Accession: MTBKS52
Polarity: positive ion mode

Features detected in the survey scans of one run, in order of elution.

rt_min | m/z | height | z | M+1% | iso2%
14.66 | 724.322 | 7.0e1 | - | - | -
14.66 | 367.606 | 6.0e1 | - | - | -
14.66 | 722.335 | 4.4e1 | - | - | -
14.66 | 639.076 | 4.3e1 | - | - | -
14.66 | 368.600 | 3.3e1 | - | - | -
14.66 | 578.159 | 3.0e1 | - | - | -
14.66 | 1142.442 | 2.9e1 | - | - | -
14.66 | 552.517 | 1.9e1 | - | - | -
14.67 | 726.410 | 6.2e1 | - | - | -
14.67 | 721.328 | 5.8e1 | - | - | -
14.67 | 1021.364 | 4.7e1 | - | - | -
14.67 | 543.159 | 3.9e1 | - | - | -
14.67 | 542.154 | 3.5e1 | - | - | -
14.67 | 497.282 | 2.3e1 | - | - | -
14.68 | 184.983 | 6.5e1 | - | - | -
14.68 | 1023.380 | 3.1e1 | - | - | -
14.69 | 139.993 | 8.0e1 | - | - | -
14.69 | 504.421 | 2.0e1 | - | - | -
14.70 | 314.267 | 4.1e1 | - | - | -
14.70 | 115.968 | 2.5e1 | - | - | -
14.70 | 638.630 | 1.4e1 | - | - | -
14.71 | 449.233 | 6.7e1 | - | - | -
14.71 | 622.592 | 2.0e1 | - | - | -
14.71 | 594.561 | 1.9e1 | - | - | -
14.71 | 811.315 | 1.8e1 | - | - | -
14.71 | 618.550 | 1.4e1 | - | - | -
14.71 | 141.985 | 4.9e1 | - | - | -
14.71 | 537.167 | 3.0e1 | - | - | -
14.71 | 641.071 | 2.1e1 | - | - | -
14.71 | 1025.370 | 1.7e1 | - | - | -
14.71 | 1024.380 | 1.5e1 | - | - | -
14.72 | 243.881 | 4.8e1 | - | - | -
14.72 | 291.599 | 3.0e1 | - | - | -
14.72 | 494.441 | 2.5e1 | - | - | -
14.72 | 576.508 | 2.1e1 | - | - | -
14.72 | 616.372 | 2.1e1 | - | - | -
14.72 | 630.546 | 1.9e1 | - | - | -
14.72 | 640.073 | 1.5e1 | - | - | -
14.73 | 433.214 | 2.4e1 | - | - | -
14.73 | 664.620 | 1.4e1 | - | - | -
